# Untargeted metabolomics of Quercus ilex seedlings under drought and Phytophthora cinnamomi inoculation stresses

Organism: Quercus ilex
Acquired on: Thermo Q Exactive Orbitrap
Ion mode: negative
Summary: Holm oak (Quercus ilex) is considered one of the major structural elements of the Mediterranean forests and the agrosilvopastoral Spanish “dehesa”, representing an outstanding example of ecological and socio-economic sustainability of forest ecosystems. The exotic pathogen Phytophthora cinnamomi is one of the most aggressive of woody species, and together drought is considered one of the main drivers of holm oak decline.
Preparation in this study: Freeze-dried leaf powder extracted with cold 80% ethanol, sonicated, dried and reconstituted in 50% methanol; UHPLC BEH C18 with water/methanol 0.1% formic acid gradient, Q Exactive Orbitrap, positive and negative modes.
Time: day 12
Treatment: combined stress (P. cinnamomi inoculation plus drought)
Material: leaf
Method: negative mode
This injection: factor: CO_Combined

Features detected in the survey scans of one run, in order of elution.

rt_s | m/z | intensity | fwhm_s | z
610 | 645.2581 | 9.4e5 | 2 | 1
610 | 447.1433 | 8.0e5 | 7 | 1
611 | 101.9337 | 4.6e6 | 187 | -
611 | 98.9391 | 1.4e6 | 55 | -
611 | 112.9815 | 3.3e6 | 11 | -
611 | 630.3023 | 8.8e5 | 2 | -
612 | 562.3147 | 5.3e6 | 2 | 1
612 | 474.2624 | 3.3e6 | 2 | 1
612 | 131.9442 | 2.2e6 | 6 | -
614 | 91.0036 | 3.5e6 | 4 | -
615 | 627.2996 | 6.8e6 | 2 | 1
615 | 471.3476 | 1.8e6 | 2 | 1
615 | 723.3806 | 1.7e6 | 2 | 1
615 | 695.2869 | 1.6e6 | 2 | 1
615 | 539.3351 | 1.4e6 | 2 | 1
615 | 517.3530 | 1.2e6 | 2 | 1
615 | 611.2835 | 1.1e6 | 2 | 1
615 | 607.3226 | 7.9e5 | 2 | 1
615 | 645.2580 | 7.7e5 | 2 | 1
615 | 478.3901 | 1.5e6 | 3 | 1
616 | 485.2756 | 2.3e6 | 4 | 1
616 | 553.2628 | 1.0e6 | 4 | 1
617 | 115.9205 | 6.0e6 | 3 | -
617 | 299.2589 | 3.9e6 | 3 | 1
617 | 249.1494 | 8.7e5 | 2 | -
618 | 115.9205 | 5.9e6 | 2 | -
618 | 131.9442 | 2.0e6 | 3 | -
620 | 564.3303 | 1.5e6 | 2 | 1
620 | 723.3806 | 1.4e6 | 2 | 1
620 | 98.9391 | 1.2e6 | 3 | -
621 | 476.2780 | 1.6e6 | 2 | 1
621 | 115.9205 | 6.3e6 | 7 | -
621 | 98.9391 | 1.3e6 | 9 | -
622 | 593.2729 | 2.9e6 | 3 | 1
622 | 577.2684 | 2.5e6 | 2 | 1
622 | 131.9442 | 2.1e6 | 5 | -
622 | 116.9208 | 8.2e5 | 164 | -
622 | 617.3845 | 8.1e5 | 2 | 1
622 | 519.3686 | 2.5e6 | 3 | 1
622 | 587.3562 | 1.6e6 | 3 | 1
623 | 110.9757 | 6.1e6 | 12 | -
624 | 91.0036 | 3.7e6 | 8 | -
624 | 78.9590 | 1.8e6 | 5 | -
624 | 561.3276 | 3.3e6 | 2 | 1
624 | 175.0246 | 8.2e5 | 3 | -
625 | 377.1612 | 1.5e6 | 3 | 1
625 | 699.3803 | 1.5e6 | 2 | 1
625 | 564.3302 | 1.7e6 | 2 | 1
626 | 144.9233 | 3.7e6 | 18 | -
626 | 476.2781 | 2.1e6 | 2 | 1
627 | 407.2225 | 1.6e6 | 2 | 1
627 | 131.9442 | 2.1e6 | 4 | -
628 | 529.1461 | 1.5e6 | 15 | 1
629 | 115.9205 | 6.4e6 | 4 | -
629 | 561.3276 | 3.0e6 | 2 | 1
629 | 577.2685 | 1.3e6 | 3 | 1
629 | 393.1716 | 8.1e6 | 15 | 1
629 | 131.9442 | 2.2e6 | 3 | -
630 | 91.0036 | 3.6e6 | 6 | -
630 | 461.1591 | 3.0e6 | 15 | -
630 | 379.1557 | 1.5e6 | 7 | 1
630 | 699.3804 | 3.3e6 | 2 | 1
630 | 519.3686 | 1.5e6 | 3 | 1
630 | 505.3018 | 1.4e6 | 2 | 1
630 | 279.1634 | 1.2e6 | 3 | 1
630 | 767.3682 | 8.7e5 | 2 | 1
630 | 132.9233 | 7.7e5 | 95 | -
631 | 144.9233 | 3.4e6 | 4 | -
631 | 462.1625 | 7.6e5 | 15 | -
631 | 593.2728 | 1.2e6 | 3 | 1
632 | 131.9442 | 2.1e6 | 3 | -
632 | 431.2200 | 9.0e5 | 3 | -
633 | 379.2338 | 7.7e5 | 2 | -
634 | 851.5161 | 8.7e5 | 2 | 1
634 | 248.0798 | 2.4e6 | 35 | 1
635 | 353.2001 | 8.2e6 | 3 | 1
635 | 566.3460 | 3.3e6 | 2 | 1
635 | 131.9442 | 2.0e6 | 2 | -
635 | 421.1876 | 9.9e5 | 3 | 1
635 | 144.9233 | 3.7e6 | 7 | -
636 | 540.3303 | 4.2e6 | 2 | 1
636 | 112.9813 | 3.0e6 | 3 | -
636 | 519.3686 | 1.2e6 | 2 | 1
636 | 587.3564 | 1.1e6 | 2 | 1
636 | 608.3180 | 9.0e5 | 2 | 1
636 | 478.2937 | 7.9e5 | 2 | 1
637 | 505.3018 | 9.0e5 | 2 | 1
637 | 407.2225 | 2.5e6 | 2 | 1
637 | 452.2782 | 1.8e6 | 2 | 1
637 | 455.3529 | 9.5e6 | 2 | 1
637 | 523.3400 | 5.0e6 | 2 | 1
637 | 501.3587 | 3.5e6 | 2 | 1
637 | 91.0036 | 3.5e6 | 8 | -
637 | 591.3278 | 2.0e6 | 2 | 1
638 | 563.3432 | 1.3e6 | 2 | 1
639 | 115.9205 | 5.9e6 | 8 | -
639 | 537.3276 | 9.4e5 | 2 | 1
639 | 421.2264 | 3.0e6 | 3 | 1
640 | 78.9590 | 2.0e6 | 5 | -
640 | 339.1995 | 5.5e6 | 16 | 1
640 | 566.3460 | 2.7e6 | 2 | 1
641 | 397.2262 | 4.6e6 | 3 | 1
641 | 91.0036 | 3.4e6 | 17 | -
641 | 271.2278 | 1.2e6 | 2 | 1
642 | 144.9233 | 3.3e6 | 5 | -
642 | 306.9188 | 7.5e5 | 176 | -
643 | 523.3401 | 1.7e6 | 3 | 1
643 | 455.3528 | 1.5e6 | 2 | 1
643 | 591.3277 | 1.2e6 | 3 | 1
643 | 563.3434 | 1.0e6 | 2 | 1
643 | 501.3587 | 9.1e5 | 2 | 1
645 | 441.2526 | 2.3e6 | 3 | 1
645 | 78.9590 | 2.0e6 | 3 | -
646 | 115.9205 | 5.6e6 | 9 | -
646 | 144.9233 | 3.4e6 | 6 | -
647 | 78.9590 | 1.9e6 | 5 | -
648 | 328.9034 | 8.4e5 | 47 | -
648 | 485.2789 | 1.2e6 | 3 | 1
650 | 144.9233 | 4.2e6 | 2 | -
652 | 131.9442 | 2.1e6 | 2 | -
652 | 115.9205 | 5.4e6 | 2 | -
652 | 266.9188 | 1.3e6 | 33 | 1
653 | 131.9442 | 2.0e6 | 3 | -
654 | 115.9205 | 6.3e6 | 3 | -
654 | 326.1874 | 3.9e6 | 9 | 1
654 | 98.9391 | 1.3e6 | 18 | -
655 | 78.9590 | 2.0e6 | 9 | -
655 | 455.2501 | 1.4e6 | 3 | 1
656 | 481.2571 | 3.0e6 | 3 | 1
656 | 112.9907 | 1.9e6 | 6 | -
656 | 115.9205 | 5.7e6 | 2 | -
657 | 131.9442 | 2.0e6 | 4 | -
658 | 361.1664 | 1.3e6 | 3 | 1
658 | 91.0036 | 3.3e6 | 9 | -
659 | 144.9236 | 3.9e6 | 3 | -
660 | 115.9205 | 6.0e6 | 3 | -
660 | 99.9257 | 1.2e6 | 140 | -
660 | 131.9442 | 2.0e6 | 2 | -
660 | 469.2657 | 8.7e5 | 4 | 1
660 | 144.9233 | 4.1e6 | 3 | -
662 | 669.5786 | 2.7e6 | 2 | 1
662 | 755.5244 | 1.5e6 | 2 | 1
662 | 737.5657 | 2.8e6 | 2 | 1
663 | 78.9590 | 2.0e6 | 4 | -
663 | 131.9442 | 1.9e6 | 2 | -
664 | 78.9589 | 2.0e6 | 3 | -
665 | 377.2726 | 6.9e6 | 4 | 1
665 | 131.9442 | 2.0e6 | 1 | -
666 | 115.9205 | 5.4e6 | 1 | -
666 | 98.9391 | 1.3e6 | 92 | -
666 | 91.0036 | 3.0e6 | 2 | -
666 | 459.3267 | 1.4e6 | 2 | 1
667 | 115.9205 | 5.7e6 | 1 | -
667 | 78.9590 | 2.2e6 | 4 | -
667 | 131.9442 | 2.2e6 | 2 | -
667 | 144.9233 | 3.7e6 | 5 | -
669 | 481.2572 | 2.2e6 | 3 | 1
669 | 353.2153 | 1.7e6 | 16 | 1
669 | 144.9233 | 3.7e6 | 6 | -
670 | 555.2840 | 9.8e5 | 3 | 1
671 | 78.9590 | 2.1e6 | 2 | -
671 | 131.9442 | 1.9e6 | 4 | -
671 | 430.9281 | 8.7e5 | 146 | -
672 | 113.9887 | 7.4e6 | 5 | -
674 | 483.2727 | 7.7e5 | 4 | 1
674 | 115.9205 | 5.7e6 | 10 | -
674 | 131.9442 | 1.9e6 | 3 | -
675 | 144.9233 | 3.5e6 | 9 | -
675 | 391.2884 | 3.3e6 | 13 | 1
676 | 385.9386 | 8.7e5 | 141 | -
678 | 78.9590 | 2.2e6 | 8 | -
678 | 91.0036 | 3.1e6 | 34 | -
678 | 113.9887 | 7.1e6 | 2 | -
678 | 459.3268 | 7.5e5 | 2 | 1
680 | 113.9887 | 7.6e6 | 10 | -
680 | 112.9818 | 2.3e6 | 7 | -
681 | 112.9817 | 2.1e6 | 8 | -
682 | 555.2840 | 1.4e6 | 4 | 1
684 | 571.2885 | 1.3e6 | 4 | -
684 | 505.3325 | 1.3e6 | 3 | 1
684 | 573.3192 | 1.1e6 | 3 | 1
685 | 144.9233 | 2.8e6 | 6 | -
686 | 339.1996 | 5.9e6 | 9 | 1
687 | 337.2053 | 2.7e6 | 5 | 1
687 | 144.9233 | 3.0e6 | 8 | -
688 | 131.9442 | 1.7e6 | 26 | -
689 | 115.9205 | 4.9e6 | 8 | -
689 | 362.9407 | 2.1e6 | 146 | -
690 | 113.9887 | 6.8e6 | 3 | -
690 | 459.3267 | 1.0e6 | 3 | 1
690 | 453.9261 | 7.6e5 | 142 | -
691 | 78.9590 | 2.6e6 | 15 | -
691 | 112.9816 | 2.1e6 | 6 | -
693 | 113.9887 | 6.7e6 | 3 | -
693 | 112.9814 | 2.2e6 | 10 | -
695 | 115.9205 | 4.8e6 | 6 | -
696 | 449.3123 | 1.3e6 | 4 | 1
696 | 724.8720 | 1.2e6 | 133 | -
697 | 144.9233 | 2.7e6 | 3 | -
698 | 115.9206 | 4.7e6 | 85 | -
699 | 317.9510 | 1.3e6 | 145 | -
700 | 113.9888 | 6.7e6 | 4 | -
700 | 520.9097 | 5.2e6 | 143 | -
701 | 144.9233 | 2.5e6 | 10 | -
701 | 656.8848 | 2.0e6 | 136 | -
702 | 112.9816 | 2.1e6 | 6 | -
702 | 509.2880 | 3.2e6 | 5 | 1
705 | 113.9888 | 6.7e6 | 8 | -
705 | 718.8551 | 1.6e6 | 118 | -
705 | 786.8430 | 9.6e5 | 116 | -
705 | 381.2314 | 1.3e6 | 6 | -
707 | 582.8804 | 3.4e6 | 140 | -
709 | 112.9817 | 2.1e6 | 11 | -
710 | 113.9887 | 6.7e6 | 2 | -
711 | 653.5837 | 1.1e6 | 2 | 1
711 | 721.5708 | 9.8e5 | 2 | 1
711 | 739.5294 | 7.6e5 | 2 | 1
712 | 91.0036 | 3.1e6 | 24 | -
712 | 113.9887 | 7.1e6 | 3 | -
712 | 112.9813 | 2.2e6 | 4 | -
713 | 452.9227 | 7.9e6 | 144 | -
714 | 113.9887 | 7.6e6 | 10 | -
714 | 588.8974 | 3.5e6 | 141 | -
715 | 112.9817 | 2.3e6 | 6 | -
717 | 112.9818 | 2.0e6 | 6 | -
717 | 559.3464 | 1.3e6 | 4 | 1
718 | 491.3593 | 4.2e6 | 5 | 1
720 | 112.9822 | 2.0e6 | 3 | -
723 | 112.9816 | 2.2e6 | 8 | -
725 | 446.9057 | 5.4e6 | 148 | -
726 | 91.0036 | 2.7e6 | 2 | -
728 | 519.4051 | 4.1e6 | 2 | 1
728 | 91.0036 | 2.8e6 | 2 | -
728 | 473.3997 | 2.4e6 | 2 | 1
728 | 131.9442 | 1.7e6 | 80 | -
728 | 587.3928 | 9.7e5 | 3 | 1
731 | 91.0036 | 2.6e6 | 4 | -
732 | 112.9819 | 2.1e6 | 6 | -
734 | 91.0036 | 2.4e6 | 3 | -
734 | 650.8678 | 2.2e6 | 139 | -
735 | 113.9888 | 7.6e6 | 6 | -
735 | 78.9590 | 3.5e6 | 29 | -
736 | 514.8928 | 4.4e6 | 141 | -
736 | 91.0036 | 2.4e6 | 2 | -
737 | 78.9590 | 3.5e6 | 2 | -
738 | 91.0036 | 2.6e6 | 1 | -
738 | 113.9888 | 7.8e6 | 5 | -
739 | 91.0036 | 2.5e6 | 2 | -
739 | 112.9815 | 2.4e6 | 9 | -
741 | 91.0036 | 2.5e6 | 2 | -
742 | 112.9820 | 2.4e6 | 10 | -
742 | 113.9888 | 7.6e6 | 2 | -
742 | 91.0036 | 3.0e6 | 2 | -
743 | 78.9590 | 3.9e6 | 6 | -
743 | 101.9337 | 2.7e6 | 17 | -
744 | 91.0036 | 3.0e6 | 4 | -
744 | 321.2102 | 1.2e6 | 8 | 1
745 | 78.9590 | 3.6e6 | 3 | -
747 | 112.9816 | 2.5e6 | 9 | -
749 | 112.9818 | 2.6e6 | 9 | -
751 | 112.9821 | 2.6e6 | 2 | -
752 | 91.0036 | 2.7e6 | 4 | -
752 | 113.9888 | 8.2e6 | 9 | -
754 | 112.9815 | 2.5e6 | 4 | -
754 | 814.7904 | 8.0e5 | 84 | -
754 | 378.9182 | 7.8e6 | 158 | -
754 | 600.8295 | 9.3e5 | 65 | -
754 | 548.8574 | 7.5e5 | 92 | -
754 | 390.9011 | 5.9e6 | 108 | -
755 | 78.9590 | 3.9e6 | 10 | -
755 | 610.8271 | 9.6e5 | 79 | -
757 | 294.9531 | 1.9e6 | 156 | 1
757 | 78.9590 | 4.1e6 | 1 | -
759 | 594.8642 | 1.3e6 | 105 | -
759 | 181.9764 | 8.8e5 | 152 | -
759 | 101.9337 | 2.3e6 | 19 | -
759 | 684.8325 | 8.3e5 | 98 | -
761 | 91.0036 | 2.5e6 | 6 | -
761 | 112.9816 | 2.4e6 | 4 | -
761 | 616.8449 | 1.1e6 | 95 | -
761 | 322.9136 | 9.1e6 | 113 | -
761 | 78.9590 | 4.1e6 | 7 | -
762 | 99.0063 | 1.3e6 | 143 | -
763 | 91.0036 | 2.4e6 | 2 | -
764 | 746.8030 | 1.0e6 | 94 | 1
765 | 112.9815 | 2.9e6 | 8 | -
765 | 91.0036 | 2.5e6 | 2 | -
765 | 159.9792 | 1.4e6 | 67 | -
765 | 144.9992 | 1.1e6 | 59 | -
766 | 226.9659 | 4.2e6 | 91 | -
766 | 442.8727 | 1.2e6 | 63 | -
766 | 678.8151 | 1.1e6 | 91 | -
767 | 186.9387 | 9.8e5 | 96 | -
767 | 374.8850 | 1.5e6 | 65 | -
768 | 458.8887 | 4.0e6 | 105 | -
770 | 300.9317 | 3.0e6 | 102 | -
770 | 91.0036 | 2.9e6 | 7 | -
771 | 526.8760 | 2.5e6 | 103 | -
772 | 112.9820 | 2.5e6 | 3 | -
773 | 527.4465 | 3.6e6 | 3 | 1
773 | 464.8541 | 9.0e5 | 74 | -
774 | 352.9030 | 1.7e6 | 65 | -
774 | 91.0036 | 2.3e6 | 3 | -
775 | 113.9888 | 8.6e6 | 21 | -
776 | 284.9158 | 2.7e6 | 80 | -
776 | 204.0301 | 1.2e6 | 31 | -
776 | 306.8977 | 1.0e6 | 63 | -
776 | 532.8416 | 1.0e6 | 66 | -
776 | 542.8392 | 8.0e5 | 71 | -
778 | 232.9443 | 8.9e6 | 123 | -
778 | 91.0036 | 2.5e6 | 6 | -
778 | 112.9816 | 2.6e6 | 8 | -
778 | 588.8473 | 1.4e6 | 81 | -
779 | 113.9888 | 8.7e6 | 4 | -
779 | 130.9441 | 8.6e6 | 4 | -
779 | 78.9590 | 4.4e6 | 16 | -
779 | 520.8589 | 2.1e6 | 98 | -
780 | 526.8247 | 8.9e5 | 55 | -
782 | 78.9590 | 4.4e6 | 2 | -
782 | 384.8842 | 4.1e6 | 87 | -
783 | 452.8717 | 3.0e6 | 93 | -
783 | 576.8635 | 1.7e6 | 12 | 1
783 | 582.8301 | 8.4e5 | 13 | -
783 | 458.8373 | 1.0e6 | 33 | -
783 | 316.8967 | 5.1e6 | 63 | -
783 | 146.9974 | 7.9e5 | 16 | -
784 | 110.9757 | 6.8e6 | 63 | -
784 | 644.8509 | 1.2e6 | 14 | -
784 | 508.8758 | 2.2e6 | 11 | 1
784 | 390.8500 | 1.2e6 | 27 | -
784 | 260.9161 | 1.1e6 | 91 | -
785 | 130.9441 | 7.2e6 | 3 | -
785 | 91.0036 | 2.5e6 | 4 | -
785 | 294.9147 | 2.6e6 | 19 | -
785 | 440.8887 | 3.0e6 | 10 | -
785 | 446.8547 | 1.6e6 | 12 | -
785 | 192.9287 | 9.7e5 | 135 | -
785 | 178.9489 | 1.0e6 | 18 | -
785 | 362.9022 | 1.0e6 | 21 | -
785 | 146.9233 | 8.2e5 | 73 | -
785 | 243.9467 | 8.0e5 | 18 | -
786 | 113.9888 | 9.2e6 | 7 | -
786 | 248.9094 | 6.8e6 | 18 | 1
786 | 160.9765 | 3.4e6 | 111 | -
786 | 372.9012 | 3.1e6 | 12 | -
786 | 112.9816 | 3.1e6 | 6 | -
786 | 514.8419 | 1.4e6 | 12 | -
786 | 132.8678 | 1.1e6 | 12 | -
786 | 394.8911 | 8.0e5 | 14 | -
786 | 78.9590 | 4.9e6 | 4 | -
786 | 527.4465 | 2.1e6 | 4 | 1
786 | 378.8671 | 1.6e6 | 14 | -
786 | 404.8827 | 9.9e5 | 15 | -
787 | 368.8678 | 1.0e6 | 18 | -
787 | 304.9138 | 4.5e6 | 14 | -
787 | 452.8203 | 7.4e5 | 14 | -
788 | 113.9887 | 9.1e6 | 2 | -
788 | 402.8846 | 1.9e6 | 17 | -
788 | 334.8974 | 1.4e6 | 13 | -
788 | 179.0141 | 1.0e6 | 8 | -
788 | 396.8670 | 8.5e5 | 59 | -
789 | 130.9441 | 6.9e6 | 3 | -
789 | 188.8938 | 1.0e6 | 9 | -
789 | 266.9100 | 1.6e6 | 12 | -
789 | 190.8908 | 8.9e5 | 9 | -
789 | 198.9226 | 3.2e6 | 13 | -
789 | 268.9070 | 1.0e6 | 13 | -
789 | 173.9261 | 9.4e5 | 15 | -
789 | 144.9039 | 7.5e5 | 12 | -
790 | 146.9009 | 7.6e5 | 9 | -
790 | 180.8620 | 8.2e5 | 12 | -
790 | 192.9933 | 6.9e6 | 7 | -
790 | 190.9284 | 1.4e6 | 13 | -
790 | 328.8803 | 1.3e6 | 12 | -
791 | 206.9726 | 4.0e6 | 7 | 1
791 | 136.8720 | 1.2e6 | 7 | -
791 | 78.9590 | 6.0e6 | 4 | -
791 | 154.9327 | 2.4e6 | 13 | -
791 | 156.9296 | 1.5e6 | 13 | 1
791 | 134.8751 | 9.0e5 | 13 | -
792 | 129.9757 | 1.2e6 | 83 | -
792 | 200.9195 | 1.8e6 | 12 | -
792 | 130.9441 | 7.4e6 | 3 | -
793 | 78.9590 | 7.2e6 | 2 | -
793 | 202.9183 | 1.2e6 | 13 | -
793 | 264.9342 | 1.1e6 | 12 | -
793 | 240.9431 | 1.1e6 | 15 | -
793 | 206.8854 | 1.1e6 | 9 | -
794 | 300.8808 | 1.0e6 | 17 | -
794 | 272.8760 | 8.3e5 | 11 | -
794 | 130.9440 | 9.1e6 | 3 | -
794 | 208.9169 | 3.0e6 | 16 | -
794 | 204.8884 | 2.0e6 | 9 | -
794 | 144.9233 | 1.5e6 | 5 | -
794 | 110.9429 | 1.0e6 | 10 | -
794 | 180.9219 | 8.3e5 | 17 | -
794 | 78.9590 | 8.2e6 | 2 | -
794 | 325.1840 | 4.5e6 | 7 | 1
794 | 310.8799 | 1.6e6 | 15 | -
794 | 311.1684 | 1.4e6 | 6 | 1
